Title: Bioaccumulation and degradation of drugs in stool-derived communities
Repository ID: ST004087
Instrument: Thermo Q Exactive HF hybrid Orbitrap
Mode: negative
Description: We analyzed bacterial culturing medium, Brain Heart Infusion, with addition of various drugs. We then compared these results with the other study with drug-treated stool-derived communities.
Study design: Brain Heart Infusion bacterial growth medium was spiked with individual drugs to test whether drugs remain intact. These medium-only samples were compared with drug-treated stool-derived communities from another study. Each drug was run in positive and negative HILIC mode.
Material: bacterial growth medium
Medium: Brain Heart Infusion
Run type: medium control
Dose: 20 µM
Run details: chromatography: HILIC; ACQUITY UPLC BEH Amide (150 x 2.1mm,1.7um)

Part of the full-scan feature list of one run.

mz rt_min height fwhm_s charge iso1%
128.996 0.42 5.7e5 2 - -
255.026 0.42 5.3e5 2 - -
224.935 0.42 5.2e5 1 - -
273.017 0.42 5.1e5 3 - -
205.029 0.42 4.8e5 2 - -
172.991 0.42 4.7e5 2 - -
228.160 0.42 4.5e5 2 - -
305.216 0.42 4.1e5 2 - -
109.029 0.42 3.9e5 2 - -
214.145 0.42 3.8e5 2 - -
173.093 0.42 3.7e5 2 - -
155.874 0.42 3.5e5 2 - -
207.008 0.42 3.5e5 2 - -
179.035 0.42 3.4e5 3 - -
239.015 0.42 3.3e5 2 - -
132.029 0.42 3.2e5 11 - -
259.001 0.42 3.1e5 4 - -
230.013 0.42 3.1e5 1 - -
237.035 0.42 3.0e5 3 - -
219.008 0.42 3.0e5 2 - -
178.050 0.42 2.9e5 2 - -
226.995 0.42 2.9e5 4 - -
221.024 0.42 2.9e5 2 - -
260.097 0.42 2.9e5 2 - -
333.018 0.42 2.8e5 2 - -
251.015 0.42 2.7e5 2 - -
248.961 0.42 2.7e5 3 - -
283.021 0.42 2.6e5 3 - -
236.999 0.42 2.6e5 2 - -
157.871 0.42 2.6e5 2 - -
305.023 0.42 2.5e5 4 - -
171.007 0.42 2.5e5 2 - -
204.993 0.42 2.5e5 2 - -
182.007 0.42 2.4e5 2 - -
173.022 0.42 2.4e5 2 - -
262.145 0.42 2.3e5 2 - -
331.023 0.42 2.3e5 2 - -
351.009 0.42 2.3e5 2 - -
301.012 0.42 2.2e5 2 - -
337.029 0.42 2.2e5 5 - -
341.208 0.42 2.2e5 2 - -
192.066 0.42 2.2e5 3 - -
313.032 0.42 2.2e5 3 - -
141.016 0.42 2.2e5 2 - -
299.016 0.42 2.2e5 2 - -
249.019 0.42 2.2e5 3 - -
188.071 0.42 2.2e5 2 - -
281.025 0.42 2.1e5 2 - -
363.029 0.42 2.1e5 2 - -
349.013 0.42 2.1e5 2 - -
130.992 0.42 2.1e5 6 - -
319.039 0.42 2.0e5 4 - -
271.021 0.42 2.0e5 4 - -
315.028 0.42 2.0e5 4 - -
265.031 0.42 2.0e5 3 - -
297.037 0.42 1.9e5 2 - -
145.007 0.42 1.9e5 1 - -
175.002 0.42 1.9e5 2 - -
152.996 0.42 1.8e5 3 - -
259.192 0.42 1.8e5 2 - -
269.006 0.42 1.8e5 3 - -
269.140 0.42 1.8e5 1 - -
317.007 0.42 1.7e5 2 - -
157.011 0.42 1.7e5 3 - -
267.010 0.42 1.7e5 3 - -
142.995 0.42 1.6e5 4 - -
286.996 0.42 1.5e5 3 - -
339.200 0.42 1.5e5 3 - -
233.024 0.42 1.5e5 1 - -
235.003 0.42 1.5e5 2 - -
224.999 0.42 1.4e5 3 - -
235.020 0.42 1.4e5 3 - -
319.002 0.42 1.4e5 5 - -
381.019 0.42 1.4e5 3 - -
135.006 0.42 1.4e5 2 - -
253.030 0.42 1.4e5 2 - -
359.017 0.42 1.4e5 2 - -
268.130 0.42 1.4e5 2 - -
263.035 0.42 1.3e5 2 - -
237.124 0.42 1.3e5 2 - -
162.982 0.42 1.3e5 4 - -
383.015 0.42 1.3e5 5 - -
229.098 0.43 1.4e6 3 1 13
153.022 0.43 8.4e5 2 - -
174.056 0.43 7.7e5 3 - -
226.018 0.43 6.9e5 2 - -
235.926 0.43 6.8e5 2 - -
217.018 0.43 6.6e5 2 - -
135.970 0.43 6.4e5 2 - -
201.022 0.43 6.1e5 2 - -
249.153 0.43 5.7e5 2 - -
153.019 0.43 5.3e5 3 - -
336.859 0.43 4.2e5 2 - -
165.019 0.43 3.8e5 3 - -
311.169 0.43 3.8e5 2 - -
354.240 0.43 3.8e5 2 - -
249.985 0.43 3.5e5 2 - -
299.919 0.43 3.4e5 2 - -
230.946 0.43 3.4e5 3 - -
329.234 0.43 3.4e5 2 - -
325.185 0.43 3.4e5 2 - -
239.997 0.43 2.8e5 2 - -
171.066 0.43 2.8e5 2 - -
188.002 0.43 2.8e5 2 - -
183.848 0.43 2.6e5 2 - -
212.002 0.43 2.3e5 2 - -
144.943 0.43 2.3e5 10 - -
319.231 0.43 1.9e5 2 - -
217.012 0.43 1.6e5 3 - -
297.153 0.43 1.6e5 3 - -
165.066 0.43 1.5e5 5 - -
395.034 0.43 1.4e5 3 - -
247.120 0.43 1.4e5 3 - -
168.963 0.43 1.4e5 2 - -
87.924 0.43 1.4e5 8 - -
175.061 0.44 7.2e5 3 - -
102.948 0.44 6.0e5 10 - -
167.046 0.44 2.2e5 3 - -
252.948 0.44 2.0e5 3 - -
386.841 0.44 1.7e5 1 - -
181.098 0.45 1.3e6 6 1 12
137.024 0.45 1.0e6 2 - -
213.070 0.45 8.5e5 6 - -
130.943 0.45 8.4e5 3 - -
128.948 0.45 7.3e5 2 - -
173.926 0.45 4.3e5 3 - -
256.131 0.45 2.0e5 11 - -
136.909 0.45 1.8e5 4 - -
437.291 0.45 1.4e5 3 - -
189.931 0.45 1.4e5 7 - -
100.933 0.45 1.2e6 7 - -
242.013 0.45 5.3e5 4 - -
257.819 0.45 4.5e5 3 - -
255.822 0.45 4.5e5 3 - -
180.899 0.45 3.8e5 3 - -
197.808 0.45 2.1e5 3 - -
99.925 0.45 2.0e5 8 - -
248.922 0.45 1.9e5 3 - -
170.870 0.45 1.7e5 4 - -
195.810 0.45 1.5e5 2 - -
129.936 0.45 1.5e5 3 - -
75.008 0.45 1.5e5 10 - -
292.107 0.45 1.4e5 4 - -
160.841 0.46 1.4e6 5 - -
94.994 0.46 1.3e6 5 - -
187.861 0.46 7.2e5 3 - -
189.858 0.46 4.5e5 3 - -
164.836 0.46 4.4e5 3 - -
215.033 0.46 4.1e5 4 - -
146.965 0.46 3.6e5 3 - -
167.931 0.46 3.4e5 3 - -
129.019 0.46 3.2e5 4 - -
232.931 0.46 3.1e5 10 - -
151.051 0.46 2.6e5 5 - -
225.061 0.46 2.5e5 11 - -
240.911 0.46 2.4e5 5 - -
128.959 0.46 2.3e5 5 - -
102.956 0.46 1.6e5 3 - -
159.011 0.46 1.6e5 5 - -
129.975 0.46 1.6e5 2 - -
119.946 0.46 1.5e5 2 - -
162.839 0.47 1.4e6 4 - -
198.150 0.47 3.6e5 2 - -
115.003 0.47 2.4e5 4 - -
204.028 0.47 2.2e5 2 - -
117.928 0.47 1.9e5 4 - -
377.086 0.47 1.4e5 4 - -
195.086 0.47 1.3e5 3 - -
231.089 0.47 1.3e6 4 1 11
214.087 0.47 1.2e6 2 - -
222.113 0.47 5.1e5 2 - -
198.059 0.47 3.3e5 2 - -
152.071 0.47 3.0e5 3 - -
140.985 0.47 3.0e5 4 - -
256.192 0.47 2.8e5 2 - -
421.187 0.47 1.9e5 2 - -
210.113 0.47 1.5e5 8 - -
217.029 0.47 1.4e5 7 - -
172.080 0.48 1.3e6 2 - -
313.177 0.48 1.2e6 2 1 17
173.081 0.48 1.2e6 2 - -
208.098 0.48 1.2e6 2 - -
276.124 0.48 9.8e5 2 - -
184.134 0.48 9.3e5 2 - -
189.040 0.48 5.2e5 3 - -
194.082 0.48 4.7e5 3 - -
112.040 0.48 4.7e5 2 - -
274.109 0.48 1.9e5 3 - -
168.066 0.48 1.8e5 13 - -
159.102 0.49 1.4e6 3 - -
138.055 0.49 1.2e6 3 - -
228.160 0.49 1.0e6 2 - -
226.108 0.49 9.3e5 3 1 13
260.096 0.49 6.0e5 2 - -
262.109 0.49 4.9e5 3 - -
170.118 0.49 3.9e5 2 - -
158.064 0.49 3.5e5 2 - -
256.098 0.49 2.9e5 2 - -
285.071 0.49 2.6e5 3 - -
325.176 0.49 2.3e5 2 - -
